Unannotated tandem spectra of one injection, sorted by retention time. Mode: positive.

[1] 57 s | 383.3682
158.0926 0.18
175.1199 0.30
181.0964 0.35
183.1124 0.94
209.0916 0.38
211.1082 0.19
223.1179 0.19
240.1463 0.91
241.1475 0.14
251.1143 0.34
257.1608 0.29
268.1405 1.00
269.1267 0.22
269.1438 0.19
286.1518 0.80
297.1925 0.16
324.1562 0.15
368.1901 0.22

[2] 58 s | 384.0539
175.1184 0.10
181.0963 0.10
209.0930 0.41
223.1180 0.14
226.1192 0.14
240.1449 0.56
241.1476 0.12
251.1141 0.24
255.1460 0.18
268.1405 1.00
269.1259 0.14
269.1417 0.11
286.1497 0.48
287.1552 0.15
308.1694 0.14
323.1686 0.11
324.1533 0.18
349.1508 0.12

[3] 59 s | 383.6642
181.0976 0.16
206.0935 0.08
209.0925 0.40
213.1227 0.07
223.1192 0.10
226.1196 0.10
240.1459 0.51
241.1174 0.06
241.1476 0.07
251.1140 0.32
255.1454 0.14
268.1400 1.00
269.1416 0.16
286.1511 0.53
323.1703 0.08
324.1556 0.13
349.1529 0.07
366.1753 0.07

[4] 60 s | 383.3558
181.0971 0.12
209.0923 0.45
223.1177 0.09
226.1201 0.12
227.1019 0.08
240.1450 0.63
241.1185 0.09
241.1472 0.07
251.1136 0.42
255.1447 0.15
268.1399 1.00
269.1426 0.20
286.1508 0.67
287.1529 0.08
317.6725 0.07
323.1704 0.15
324.1553 0.16
349.1502 0.09

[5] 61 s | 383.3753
181.0968 0.14
206.0948 0.10
209.0923 0.34
210.0935 0.08
213.1239 0.08
223.1190 0.11
240.1459 0.84
241.1507 0.08
251.1144 0.46
255.1445 0.23
268.1398 1.00
269.1431 0.12
286.1498 0.65
287.1519 0.16
323.1719 0.11
324.1548 0.24
325.1541 0.08
366.1740 0.09

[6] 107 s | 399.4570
158.0931 0.23
175.1188 0.22
197.1288 1.00
198.1320 0.18
225.1234 0.15
242.1894 0.05
269.1256 0.06
270.1928 0.09
271.1769 0.16
285.1358 0.12
304.1776 0.13
311.2094 0.06
339.2048 0.04
340.1873 0.08
357.2130 0.13
371.2277 0.15
382.2075 0.15
383.2126 0.04

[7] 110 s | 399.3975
197.1287 1.00
198.1321 0.21
242.1836 0.18
269.1259 0.24
271.1772 0.24
285.1331 0.40
286.1387 0.20
304.1750 0.36
315.1317 0.34
355.1984 0.25
357.2147 0.27
371.2282 0.26
382.2083 0.20

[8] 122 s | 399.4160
175.1197 0.55
197.1287 1.00
198.1357 0.31
270.1928 0.32
271.1772 0.81
328.1713 0.34
332.1694 0.42
332.8415 0.34
340.1854 0.48
357.2117 0.42
364.1901 0.33
382.2079 0.30

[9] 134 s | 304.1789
172.1121 0.03
175.0874 0.04
200.1070 0.11
216.1469 0.03
217.1332 0.38
218.1360 0.09
244.1442 0.05
245.1285 1.00
246.1304 0.07
249.1014 0.03
287.1483 0.06
288.1542 0.03
304.1768 0.29

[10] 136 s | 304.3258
175.0878 0.06
199.1240 0.02
200.1072 0.12
217.1340 0.39
218.1352 0.05
244.1451 0.03
245.1284 1.00
246.1318 0.14
259.1544 0.03
261.1204 0.02
262.1560 0.03
287.1507 0.09
288.1533 0.03

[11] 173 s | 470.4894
147.1135 0.16
183.1139 0.39
197.1290 0.50
244.1655 0.39
246.1803 0.68
260.1963 1.00
261.2002 0.20
270.1737 0.19
324.1899 0.16
333.1610 0.16
341.1817 0.25
383.7048 0.17
389.8643 0.20
413.7157 0.21
414.2234 0.18
421.7061 0.17
423.7098 0.17
468.2776 0.25

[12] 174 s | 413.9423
159.0926 0.23
176.0822 0.13
199.1090 0.13
204.0771 0.14
221.1035 1.00
222.1052 0.10
249.0984 0.77
250.1019 0.15
254.1607 0.09
267.1086 0.14
272.1714 0.34
286.1880 0.17
303.2144 0.11
314.2067 0.12
365.1929 0.34
383.2375 0.19
400.2661 0.62
401.2699 0.12

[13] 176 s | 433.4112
166.0862 0.06
181.0965 0.04
206.0927 0.04
209.0921 0.13
210.0973 0.03
223.1194 0.03
226.1181 0.05
227.1030 0.03
240.1461 0.09
251.1135 0.11
268.1401 0.18
269.1250 0.08
286.1509 1.00
287.1536 0.16
305.1602 0.12
328.1679 0.03
374.1706 0.03
399.1657 0.04

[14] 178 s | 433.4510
166.0868 0.05
181.0971 0.05
209.0928 0.15
223.1200 0.03
226.1186 0.04
227.1020 0.03
240.1450 0.10
251.1136 0.11
252.1154 0.03
268.1402 0.15
269.1238 0.06
286.1508 1.00
287.1541 0.12
305.1601 0.16
373.1845 0.02
374.1708 0.06
399.1646 0.02
416.1920 0.03

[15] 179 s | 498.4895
158.0930 0.10
175.1189 0.48
176.1210 0.08
197.1284 0.41
198.1317 0.06
225.1232 0.10
239.1495 0.06
255.1442 0.16
257.1607 1.00
258.1638 0.15
271.1756 0.09
274.1871 0.12
296.1962 0.08
324.1914 0.14
433.2198 0.08
456.2784 0.10
481.2773 0.06
496.2860 0.31

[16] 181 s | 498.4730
158.0935 0.07
175.1196 0.26
197.1290 0.36
213.1237 0.07
225.1234 0.07
255.1456 0.13
257.1608 1.00
258.1642 0.15
272.1732 0.05
274.1870 0.11
296.1964 0.07
324.1920 0.16
325.1947 0.06
362.1872 0.05
456.2802 0.10
481.2751 0.08
492.7550 0.05
496.2852 0.29

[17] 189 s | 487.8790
197.1290 0.49
237.1347 0.25
240.1701 0.30
244.1295 0.55
254.1611 0.23
268.1666 0.40
269.1706 0.28
366.2188 0.32
367.2095 0.40
375.2232 0.22
375.7241 0.45
423.7510 1.00
424.2524 0.44
465.7692 0.28
478.2761 0.26
479.2645 0.42
479.7674 0.22
480.2542 0.38

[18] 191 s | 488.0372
197.1288 0.62
212.1399 0.24
237.1343 0.61
244.1303 0.56
254.1613 0.52
268.1680 0.29
366.2199 0.46
367.2075 0.57
367.7115 0.28
375.7205 0.31
383.2021 0.29
414.2048 0.22
423.7493 1.00
424.2517 0.92
465.2718 0.36
473.2047 0.21
478.2741 0.37
479.2669 0.44

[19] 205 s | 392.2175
182.0818 0.13
183.1497 1.00
184.1518 0.09
211.1445 0.27
212.1474 0.05
240.1713 0.05
272.1707 0.04
295.1649 0.26
296.1681 0.07
392.2195 0.04

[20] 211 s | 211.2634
154.0748 0.58
155.0793 0.10
155.1547 0.12
183.1491 1.00
184.1523 0.08
194.1172 0.24
209.1295 0.12

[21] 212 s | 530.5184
183.1493 0.13
185.1271 0.13
197.1277 0.14
211.1470 0.19
213.1252 0.18
231.1142 0.15
244.1285 0.36
245.1301 0.19
255.1447 1.00
270.1469 0.20
284.1976 0.13
304.1501 0.21
305.1520 0.17
373.1835 0.16
383.2008 0.14
423.7447 0.15
427.7387 0.14

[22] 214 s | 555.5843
185.1649 0.09
197.1278 0.03
211.1445 0.03
213.1596 0.31
214.1620 0.02
215.1384 0.01
227.1022 0.06
244.1292 1.00
244.1627 0.01
245.1327 0.11
270.1434 0.03
312.2279 0.04
343.1968 0.14
344.1999 0.03
430.2048 0.01
433.2429 0.02
488.2618 0.01
509.2624 0.01

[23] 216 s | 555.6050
169.1321 0.04
185.1644 0.07
197.1290 0.10
213.1589 0.16
227.1016 0.04
227.1754 0.03
232.1294 0.05
244.1288 1.00
245.1320 0.12
270.1446 0.04
312.1558 0.05
329.1817 0.27
330.1832 0.07
343.1974 0.11
344.1998 0.05
433.2437 0.08
452.2056 0.04
500.2513 0.03

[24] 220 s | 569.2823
175.1190 0.02
211.1457 0.02
230.1493 0.02
253.9999 0.02
255.1445 0.27
256.1479 0.06
264.0563 0.03
270.1226 0.04
270.1447 0.03
271.1237 0.02
272.1725 0.05
298.1183 0.03
310.0582 0.03
311.0676 0.02
343.2066 0.02
356.0640 0.05
490.2740 0.02
569.2820 1.00

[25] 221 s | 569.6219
158.0930 0.02
175.1196 0.05
211.1438 0.09
212.1394 0.06
213.1236 0.03
230.1508 0.06
237.1343 0.02
255.1454 1.00
256.1471 0.09
270.1234 0.19
270.1460 0.03
272.1716 0.16
273.1744 0.02
280.1079 0.03
298.1196 0.05
343.2071 0.02
527.2607 0.05
551.2730 0.02

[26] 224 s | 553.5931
166.0863 0.18
167.0891 0.03
186.0913 0.02
226.1181 0.01
231.1133 0.51
232.1156 0.06
249.1599 0.03
259.1084 0.08
260.1122 0.02
270.1458 0.01
277.1185 1.00
277.1542 0.08
278.1210 0.19
278.1556 0.02
279.1216 0.02
432.2412 0.01
489.2708 0.01
498.2591 0.02

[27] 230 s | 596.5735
173.1293 0.24
251.1124 0.22
263.1013 0.53
264.1051 0.30
268.1395 0.44
270.1440 0.37
286.1514 0.24
329.1493 0.28
371.2180 0.24
398.1809 0.27
433.2171 1.00
434.2187 0.23
474.2439 0.27
522.8105 0.43
523.3081 0.26
587.3253 0.24
593.3302 0.24
594.3339 0.44

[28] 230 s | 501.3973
209.0917 0.29
217.1338 0.66
226.1184 0.87
228.1334 0.39
244.1283 0.47
245.1294 0.41
246.1333 0.34
262.1183 0.49
271.1754 0.36
288.2029 0.41
323.6866 1.00
324.1876 0.30
355.1598 0.31
359.1706 0.98
385.2190 0.48
387.7344 0.36
402.2433 0.64
491.7557 0.29

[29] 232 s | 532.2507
226.1190 0.17
240.1448 0.36
251.1152 0.41
265.1519 0.23
268.1406 1.00
286.1524 0.28
322.1877 0.14
339.2144 0.14
380.1896 0.14
383.2011 0.30
385.2193 0.94
386.2224 0.28
493.2819 0.15
500.7644 0.47
501.2630 0.24
501.7681 0.14
530.2714 0.56
532.2442 0.14

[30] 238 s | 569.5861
169.1324 0.03
197.1295 0.04
199.1802 0.16
227.1034 0.04
227.1755 0.23
228.1775 0.03
244.1291 1.00
245.1314 0.10
246.1413 0.04
270.1450 0.04
272.1597 0.04
281.2205 0.04
326.1696 0.04
326.2451 0.05
343.1962 0.23
344.2009 0.05
567.2640 0.03
567.7948 0.03

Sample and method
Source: Sorangium cellulosum
Instrument: maXis 4G
Strain: So ceGT47
Extract: culture extract
Method: SPL-MS2
Medium: H medium
Dataset: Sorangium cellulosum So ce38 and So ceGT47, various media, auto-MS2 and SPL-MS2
